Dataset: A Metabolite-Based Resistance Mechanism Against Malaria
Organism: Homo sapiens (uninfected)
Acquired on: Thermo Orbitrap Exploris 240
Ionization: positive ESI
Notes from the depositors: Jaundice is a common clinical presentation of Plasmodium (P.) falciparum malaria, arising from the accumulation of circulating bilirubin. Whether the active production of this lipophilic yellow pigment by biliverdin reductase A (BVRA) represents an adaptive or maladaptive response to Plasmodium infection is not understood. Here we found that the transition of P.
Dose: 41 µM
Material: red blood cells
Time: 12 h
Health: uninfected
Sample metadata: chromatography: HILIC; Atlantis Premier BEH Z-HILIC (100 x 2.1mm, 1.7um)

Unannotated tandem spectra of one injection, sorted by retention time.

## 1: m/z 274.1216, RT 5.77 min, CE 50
50.9176	60
122.0091	48
139.0329	100
243.2965	56

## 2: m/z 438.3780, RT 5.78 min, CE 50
89.0599	100
104.0746	46
133.1015	42
238.0284	40
400.9527	41

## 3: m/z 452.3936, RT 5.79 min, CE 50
76.8751	88
139.9208	100
185.1643	89
188.0402	92
432.3011	92

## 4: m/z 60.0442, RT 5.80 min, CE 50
42.0337	2
43.0178	38
60.0443	100

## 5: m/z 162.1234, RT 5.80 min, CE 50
40.7367	99
49.8676	97
63.9125	91
120.7825	100

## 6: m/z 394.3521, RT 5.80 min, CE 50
52.7820	100
58.2994	84
70.4537	93
121.6068	82
312.8690	95

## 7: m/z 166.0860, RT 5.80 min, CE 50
50.4113	18
85.7008	17
94.4863	15
99.4956	18
119.1949	18
120.0810	100
126.8152	20
151.3297	17
166.0837	84

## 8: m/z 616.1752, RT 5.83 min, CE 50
211.7543	4
468.0977	5
482.1179	4
483.1284	14
497.1407	45
498.1498	76
557.1614	73
616.1749	100

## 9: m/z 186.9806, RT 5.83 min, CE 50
76.3305	83
94.9122	80
119.9750	100

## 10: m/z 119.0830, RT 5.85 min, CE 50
58.0650	31
59.0685	49
59.0729	68
60.0762	100

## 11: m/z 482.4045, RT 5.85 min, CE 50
65.6786	84
86.7931	78
108.7677	100
122.4173	80
459.3696	89

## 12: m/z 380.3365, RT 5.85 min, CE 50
50.9517	87
54.1407	79
63.1714	83
70.2426	83
102.2288	98
121.2201	100

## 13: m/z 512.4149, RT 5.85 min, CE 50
94.8694	100
198.6651	73

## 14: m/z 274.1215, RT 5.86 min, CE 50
124.4135	45
139.0329	100
142.8982	44
230.1315	60

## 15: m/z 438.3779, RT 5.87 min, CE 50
58.6497	85
141.5573	100

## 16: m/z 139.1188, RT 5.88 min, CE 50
47.0533	15
74.0868	9
92.1101	100
121.0397	18

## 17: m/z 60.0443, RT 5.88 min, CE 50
42.0337	2
43.0178	34
60.0443	100

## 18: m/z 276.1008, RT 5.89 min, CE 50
58.0653	23
141.0117	51
200.0656	22
200.0840	100

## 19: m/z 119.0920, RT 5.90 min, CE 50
58.0650	4
59.0685	5
59.0729	9
60.0705	2
60.0762	13
119.0897	100

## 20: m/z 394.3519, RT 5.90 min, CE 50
65.4655	87
72.2513	100
78.8611	84
94.2180	99
139.7585	99
142.1318	89
158.7760	100
212.4930	93

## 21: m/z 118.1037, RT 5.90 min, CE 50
58.0650	48
59.0729	100
118.1076	3

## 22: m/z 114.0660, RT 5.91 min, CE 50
44.0494	85
114.0663	100

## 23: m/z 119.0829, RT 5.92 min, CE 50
58.0650	34
59.0685	44
59.0729	67
60.0762	100

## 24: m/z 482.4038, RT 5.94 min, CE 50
56.8778	42
57.6357	40
73.5427	44
88.6821	42
89.0596	100
133.0877	46
204.1624	40
284.6746	40
351.4597	44

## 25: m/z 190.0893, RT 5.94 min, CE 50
47.4483	27
51.8868	28
54.8807	24
58.0651	100
74.6072	26
93.4665	29

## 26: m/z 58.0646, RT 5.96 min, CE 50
42.0338	7
43.0178	100

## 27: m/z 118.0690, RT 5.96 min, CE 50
58.0650	44
59.0729	100

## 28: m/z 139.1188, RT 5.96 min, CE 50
47.0533	14
92.1101	100
111.0915	22
121.0398	16
129.1735	13
133.8354	12

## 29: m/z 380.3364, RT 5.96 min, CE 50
58.6277	100
72.0957	90
75.8225	89
75.8288	100
80.2034	91
93.9202	95
266.2505	95

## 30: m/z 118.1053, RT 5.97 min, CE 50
58.0650	44
59.0728	100
118.1077	5

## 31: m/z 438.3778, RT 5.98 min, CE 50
64.8958	87
89.0600	100
238.7531	82
242.7259	84
252.9353	81
385.6584	91

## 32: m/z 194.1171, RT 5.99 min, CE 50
58.0651	27
66.9238	8
107.0491	22
135.0439	100
194.1179	54

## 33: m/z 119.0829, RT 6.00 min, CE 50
58.0650	32
59.0685	44
59.0729	67
60.0762	100

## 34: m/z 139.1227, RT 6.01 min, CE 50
47.0534	9
92.1102	71
121.0399	11
139.1228	100

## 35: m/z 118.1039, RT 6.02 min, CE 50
58.0650	45
59.0729	100
118.1079	4

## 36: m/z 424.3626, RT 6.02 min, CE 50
79.9739	79
86.8960	90
150.9225	95
249.8302	82
298.7979	100
341.6667	98

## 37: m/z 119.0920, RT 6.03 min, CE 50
58.0650	4
59.0684	6
59.0728	9
60.0762	13
119.0898	100

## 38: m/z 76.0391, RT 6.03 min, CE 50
41.4846	71
76.0394	100

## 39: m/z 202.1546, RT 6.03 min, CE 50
45.4096	83
48.6237	73
50.2512	86
55.3928	92
80.1708	77
144.1017	100

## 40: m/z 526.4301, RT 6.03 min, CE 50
55.8345	55
89.0597	100
252.2175	55
293.6873	55
436.5511	58

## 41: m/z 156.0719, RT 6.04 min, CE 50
60.0565	100
63.0173	63
74.0966	46
77.0273	15
97.9911	14
109.0634	60
112.0524	25
130.0631	39
138.0487	32

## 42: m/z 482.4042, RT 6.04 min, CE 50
66.9224	45
89.0599	100
208.9136	47
431.4982	53

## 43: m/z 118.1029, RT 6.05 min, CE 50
58.0650	46
59.0729	100

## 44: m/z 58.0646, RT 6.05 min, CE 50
42.0338	6
43.0178	100

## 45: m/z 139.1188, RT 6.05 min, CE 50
50.3096	12
58.1895	12
76.4353	11
92.1101	100
92.4674	14
98.0966	12
112.5224	13
133.8021	16

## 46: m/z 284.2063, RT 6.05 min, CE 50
56.0905	91
68.3591	76
71.4583	100
74.3686	85
154.4820	78

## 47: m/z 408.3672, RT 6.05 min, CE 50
59.7319	91
89.0112	92
164.2811	100

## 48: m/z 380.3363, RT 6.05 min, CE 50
58.4755	100
60.4657	77
61.1321	81
67.2729	84
114.5444	96

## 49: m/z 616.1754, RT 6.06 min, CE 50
180.9032	4
357.4420	4
468.1101	5
482.1120	7
483.1266	16
497.1418	50
498.1494	81
557.1630	84
616.1757	100

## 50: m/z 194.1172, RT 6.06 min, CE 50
58.0650	28
107.0494	27
135.0442	100
194.1175	58

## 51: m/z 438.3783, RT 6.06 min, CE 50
57.0955	100
80.4477	92
145.3414	93
341.0525	80
367.9200	99

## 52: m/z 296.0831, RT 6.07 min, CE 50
50.1520	50
76.6141	47
82.5074	41
179.0047	100

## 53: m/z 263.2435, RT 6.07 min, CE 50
58.2140	91
120.1095	100
127.0619	87
163.6059	95
205.4885	92
253.8653	90

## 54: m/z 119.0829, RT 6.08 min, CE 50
58.0650	35
59.0685	47
59.0729	72
60.0704	14
60.0762	100

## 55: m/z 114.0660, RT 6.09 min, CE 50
44.0494	85
114.0660	100

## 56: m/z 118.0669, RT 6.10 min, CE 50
58.0650	47
59.0729	100
118.0641	6

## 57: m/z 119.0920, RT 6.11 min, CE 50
58.0650	5
59.0685	6
59.0729	10
60.0762	14
119.0897	100

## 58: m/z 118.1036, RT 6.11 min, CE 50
58.0650	43
59.0729	100

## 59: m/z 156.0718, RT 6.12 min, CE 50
60.0565	100
63.0173	55
77.0276	7
78.0671	5
91.0398	8
107.0654	15
109.0632	49
111.0917	3
130.0630	5
138.0484	32
156.0720	7

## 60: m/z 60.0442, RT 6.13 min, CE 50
42.0338	1
43.0178	35
60.0443	100

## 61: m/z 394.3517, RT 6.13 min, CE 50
51.0314	75
51.5173	85
111.4120	79
170.7631	83
224.0183	91
298.2932	100

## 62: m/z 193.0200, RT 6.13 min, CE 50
45.0335	22
60.0850	15
81.9366	15
119.9914	25
193.0197	100

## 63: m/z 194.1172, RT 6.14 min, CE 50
58.0651	32
107.0491	21
135.0439	100
162.1688	8
194.1166	53

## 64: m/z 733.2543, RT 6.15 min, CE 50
117.9587	13
434.1178	17
497.1452	39
498.1538	41
557.1626	75
616.1732	100
673.0546	17

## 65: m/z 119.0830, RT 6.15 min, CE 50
58.0651	39
59.0685	48
59.0729	79
60.0762	100

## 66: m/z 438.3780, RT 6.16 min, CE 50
89.0594	100
102.9132	77
174.9658	63
327.1992	60

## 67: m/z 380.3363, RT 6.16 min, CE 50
56.4353	100
68.6227	78
251.0276	88
344.8969	77

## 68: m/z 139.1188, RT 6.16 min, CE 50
92.1101	100
98.0968	19
121.0395	14

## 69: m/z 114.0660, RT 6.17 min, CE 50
44.0494	99
114.0664	100

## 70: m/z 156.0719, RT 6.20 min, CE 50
60.0565	100
63.0172	61
77.0272	7
78.0671	4
91.0395	10
107.0652	14
109.0631	56
138.0483	34
156.0723	8

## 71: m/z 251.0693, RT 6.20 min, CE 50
59.0490	72
78.1110	47
152.0388	58
201.9693	43
210.9043	49
251.0713	100

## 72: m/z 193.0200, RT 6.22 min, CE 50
104.9682	15
119.9913	23
120.9997	16
193.0200	100

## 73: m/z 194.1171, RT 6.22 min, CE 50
45.9812	8
58.0652	27
107.0496	21
135.0440	100
194.1175	58

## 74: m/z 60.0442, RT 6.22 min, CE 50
42.0337	2
43.0178	34
43.0290	10
60.0443	100

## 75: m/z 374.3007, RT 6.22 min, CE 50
50.8899	79
51.8595	76
60.0744	81
79.7472	100
86.7649	91
120.1374	97
197.2844	88

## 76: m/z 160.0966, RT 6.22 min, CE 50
55.9036	22
128.9939	25
142.0869	33
160.0972	100

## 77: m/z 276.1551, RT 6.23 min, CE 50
50.8489	47
54.8554	45
60.0807	100
81.6781	45
128.0342	77
128.0544	44

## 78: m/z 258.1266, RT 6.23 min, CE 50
101.9528	19
126.0252	48
141.0352	20
141.0478	100
199.0525	35

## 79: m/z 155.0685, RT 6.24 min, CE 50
59.0531	92
59.0594	46
63.0173	100
98.8733	40
113.9259	44
137.0461	65

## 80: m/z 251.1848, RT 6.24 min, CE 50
59.0490	100
70.0651	60
152.0386	74
168.0237	51

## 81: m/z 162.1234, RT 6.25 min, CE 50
55.9935	32
84.0443	100
116.0709	44

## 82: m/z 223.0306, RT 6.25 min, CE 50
79.3217	21
84.6393	22
94.7194	24
163.0097	100
176.4088	21
223.0315	90

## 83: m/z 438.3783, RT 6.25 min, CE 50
78.8339	70
82.5022	74
89.0595	100
102.6642	73
248.0864	75

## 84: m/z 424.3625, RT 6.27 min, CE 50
57.2084	95
82.7010	98
82.9619	94
94.5256	99
119.3344	90
142.3837	100

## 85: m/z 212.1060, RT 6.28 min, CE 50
47.9217	41
58.0651	100
98.0756	39
124.9645	48

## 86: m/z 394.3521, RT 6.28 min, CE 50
99.7906	88
104.9674	89
111.7783	86
140.0743	100
165.2795	86
225.5252	89
228.4274	95

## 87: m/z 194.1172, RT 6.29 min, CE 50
58.0651	35
107.0489	30
135.0441	100
194.1176	57

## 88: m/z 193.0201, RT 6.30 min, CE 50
73.0173	27
112.0216	27
193.0207	100

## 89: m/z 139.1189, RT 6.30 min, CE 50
53.9875	14
85.8867	16
92.1102	100
93.0529	23
95.0686	28
98.0968	24
111.0919	27

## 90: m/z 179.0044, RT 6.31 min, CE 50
54.9932	4
63.9395	5
104.9682	21
119.9913	69
136.9945	7
160.9944	6
179.0045	100

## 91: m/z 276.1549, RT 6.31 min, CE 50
60.0809	100
83.9550	65
96.0446	87
110.0235	69
179.2010	64
